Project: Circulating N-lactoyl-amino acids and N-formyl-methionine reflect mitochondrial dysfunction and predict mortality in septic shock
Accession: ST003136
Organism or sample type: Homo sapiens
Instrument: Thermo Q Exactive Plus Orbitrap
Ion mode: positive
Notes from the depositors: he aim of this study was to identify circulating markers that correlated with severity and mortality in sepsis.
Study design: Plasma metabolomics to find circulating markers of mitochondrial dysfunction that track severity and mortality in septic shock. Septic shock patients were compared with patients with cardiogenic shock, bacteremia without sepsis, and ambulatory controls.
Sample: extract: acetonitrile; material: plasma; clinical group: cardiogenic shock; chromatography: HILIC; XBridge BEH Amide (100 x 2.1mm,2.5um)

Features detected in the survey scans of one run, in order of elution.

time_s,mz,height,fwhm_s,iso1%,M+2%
400,78.768,4.5e5,13,-,-
400,292.765,2.8e5,6,-,-
400,75.946,2.2e5,9,-,-
400,158.092,2.1e5,7,-,-
402,88.039,1.2e6,6,-,-
402,627.128,7.2e5,3,-,-
402,146.045,5.1e5,7,-,-
402,73.524,3.4e5,6,-,-
402,73.399,3.3e5,6,-,-
402,429.012,2.5e5,7,-,-
402,77.799,2.3e5,8,-,-
402,134.045,2.3e5,8,-,-
402,103.058,1.7e5,5,-,-
402,87.055,1.6e5,10,-,-
402,217.082,1.3e5,15,-,-
403,175.031,1.2e6,5,-,-
403,166.026,1.1e6,5,-,-
403,331.547,9.9e5,5,-,-
403,349.054,9.7e5,6,-,-
403,507.055,9.4e5,6,-,-
403,371.075,8.1e5,7,-,-
403,390.082,7.0e5,5,-,-
403,339.035,5.8e5,7,-,-
403,77.800,5.0e5,5,-,-
403,683.064,4.9e5,9,-,-
403,82.759,4.8e5,5,-,-
403,328.081,4.3e5,6,-,-
403,295.850,3.8e5,7,-,-
403,376.064,3.6e5,6,-,-
403,330.844,3.5e5,5,-,-
403,176.055,2.5e5,8,-,-
403,125.986,2.2e5,6,-,-
403,101.047,2.1e5,7,-,-
403,74.060,2.0e5,24,-,-
403,70.065,1.8e5,8,-,-
403,205.082,1.6e5,16,-,-
405,315.095,9.2e5,9,-,-
405,83.060,4.7e5,12,-,-
405,203.139,1.9e5,17,-,-
406,315.110,4.1e5,7,-,-
406,315.044,3.0e5,7,-,-
406,75.055,2.1e5,3,-,-
406,85.076,1.4e5,12,-,-
406,97.076,8.6e4,9,-,-
407,629.153,2.6e5,7,-,-
407,315.144,1.7e5,8,-,-
407,315.012,1.1e5,6,-,-
407,237.097,8.3e4,8,-,-
407,296.073,7.0e4,3,-,-
409,315.055,7.4e5,6,-,-
409,104.992,4.6e5,18,-,-
409,393.057,3.2e5,11,-,-
409,667.100,1.9e5,14,-,-
409,315.115,1.8e5,11,-,-
409,316.102,1.7e5,6,-,-
409,315.039,1.2e5,6,-,-
409,705.047,1.2e5,12,29,-
409,309.093,9.9e4,4,-,-
409,997.136,9.3e4,5,-,-
409,302.020,8.5e4,17,-,-
409,228.232,5.6e4,20,-,-
409,92.037,4.0e4,31,-,-
410,349.017,9.2e5,22,-,-
410,375.009,5.1e5,18,13,-
410,351.013,3.8e5,18,-,-
410,215.016,2.5e5,13,-,-
410,407.214,1.6e5,5,-,-
410,429.023,1.3e5,15,-,-
410,256.300,1.1e5,219,-,-
410,363.224,1.0e5,4,-,-
410,408.180,9.3e4,14,-,-
410,523.072,8.4e4,8,-,-
410,286.104,6.7e4,27,-,-
410,677.052,6.1e4,11,-,-
410,188.092,6.1e4,13,-,-
410,679.054,5.4e4,8,-,-
410,353.010,5.0e4,12,-,-
411,128.953,3.2e5,6,-,-
411,93.065,2.3e5,63,-,-
411,451.203,2.2e5,7,-,-
411,403.084,1.5e5,6,-,-
411,689.082,1.1e5,14,-,-
411,277.104,1.1e5,5,-,-
411,109.060,1.0e5,48,-,-
411,182.081,1.0e5,39,-,-
411,315.121,9.4e4,9,-,-
411,638.100,6.2e4,12,-,-
411,314.997,5.6e4,6,-,-
411,372.994,5.4e4,13,-,-
411,263.088,4.9e4,7,-,-
411,310.132,4.5e4,36,-,-
411,76.039,4.4e4,36,-,-
411,160.133,4.3e4,26,-,-
412,329.201,1.0e6,6,-,-
412,451.167,2.6e5,5,-,-
412,351.188,1.2e5,6,-,-
412,206.122,7.9e4,34,-,-
412,135.096,5.9e4,34,-,-
412,409.104,5.9e4,5,-,-
412,145.061,5.8e4,8,-,-
412,345.022,5.7e4,11,-,-
412,191.091,4.6e4,5,-,-
412,173.129,4.3e4,19,-,-
413,473.149,4.8e5,6,21,-
413,129.102,4.5e5,4,-,-
413,394.146,2.4e5,5,-,-
413,351.213,1.4e5,5,-,-
413,161.038,1.3e5,9,-,-
413,198.037,1.2e5,27,-,-
413,171.076,1.0e5,26,-,-
413,357.208,6.4e4,6,-,-
413,104.107,5.6e4,56,-,-
413,699.035,4.3e4,7,-,-
413,226.107,3.9e4,5,-,-
413,190.108,3.5e4,37,-,-
414,347.018,7.1e5,16,11,-
414,162.112,4.1e5,37,-,-
414,88.076,4.0e5,5,-,-
414,416.127,2.3e5,5,-,-
414,390.982,8.2e4,33,-,-
414,387.151,8.2e4,7,-,-
414,357.233,7.1e4,5,-,-
414,334.137,5.4e4,34,-,-
414,318.060,4.6e4,72,-,-
414,435.029,4.3e4,12,-,-
414,263.124,4.3e4,16,-,-
414,237.036,4.0e4,5,-,-
414,112.039,3.8e4,27,-,-
414,172.133,3.5e4,32,-,-
416,342.189,2.5e5,6,-,-
416,651.134,6.8e4,16,-,-
416,450.158,6.6e4,5,-,-
416,304.040,6.0e4,12,-,-
416,166.086,5.8e4,36,-,-
416,437.187,5.6e4,6,-,-
416,172.072,4.5e4,47,-,-
416,324.149,3.6e4,27,-,-
416,673.117,3.5e4,8,-,-
417,129.102,1.2e6,6,7,-
417,191.103,9.6e5,39,-,-
417,84.044,6.0e5,67,6,-
417,346.020,4.5e5,27,-,-
417,80.050,3.7e5,70,-,-
417,359.043,3.1e5,29,-,-
417,367.991,2.3e5,19,-,-
417,396.990,1.7e5,16,-,-
417,232.141,1.4e5,7,-,-
417,300.167,1.3e5,6,-,-
417,381.026,1.2e5,23,-,-
417,344.014,1.1e5,22,-,-
417,133.061,8.8e4,75,-,-
417,338.065,8.8e4,29,-,-
417,211.069,7.9e4,17,-,-
417,522.203,7.0e4,7,-,-
417,457.011,6.6e4,11,-,-
417,368.002,5.9e4,36,-,-
417,478.992,5.9e4,13,-,-
417,350.229,5.7e4,5,-,-
417,87.046,5.5e4,55,-,-
417,711.063,5.4e4,12,-,-
417,511.163,5.1e4,5,-,-
417,698.028,4.5e4,13,-,-
417,436.983,4.5e4,12,-,-
417,186.107,4.4e4,37,-,-
417,290.269,4.3e4,255,-,-
417,412.964,4.2e4,11,-,-
417,494.967,4.0e4,42,-,-
417,319.198,3.5e4,10,-,-
418,177.087,7.2e5,56,-,-
418,176.103,4.3e5,29,7,-
418,331.147,3.6e5,10,-,-
418,257.074,2.2e5,23,-,-
418,90.055,1.4e5,80,-,-
418,347.122,1.3e5,11,-,-
418,157.061,1.3e5,55,-,-
418,370.999,1.3e5,37,-,-
418,389.973,1.0e5,72,-,-
418,527.158,1.0e5,6,-,-
418,353.142,9.0e4,10,-,-
418,263.056,7.6e4,43,-,-
418,451.005,7.2e4,51,-,-
418,317.132,6.9e4,6,-,-
418,472.986,6.6e4,48,-,-
418,271.090,6.1e4,18,-,-
418,132.077,6.0e4,43,-,-
418,289.072,5.8e4,65,-,-
418,277.139,5.7e4,6,-,-
418,288.088,4.8e4,66,-,-
418,320.035,4.7e4,17,-,-
418,392.981,4.4e4,50,-,-
418,175.108,4.3e4,29,-,-
419,281.048,9.1e4,45,-,-
419,234.918,8.2e4,66,-,-
419,239.139,7.2e4,7,-,-
419,156.070,6.1e4,15,-,-
419,403.007,5.4e4,12,-,-
419,263.037,4.7e4,29,-,-
419,393.119,3.5e4,14,-,-
420,169.058,3.4e5,38,-,-
420,255.047,1.3e5,12,-,-
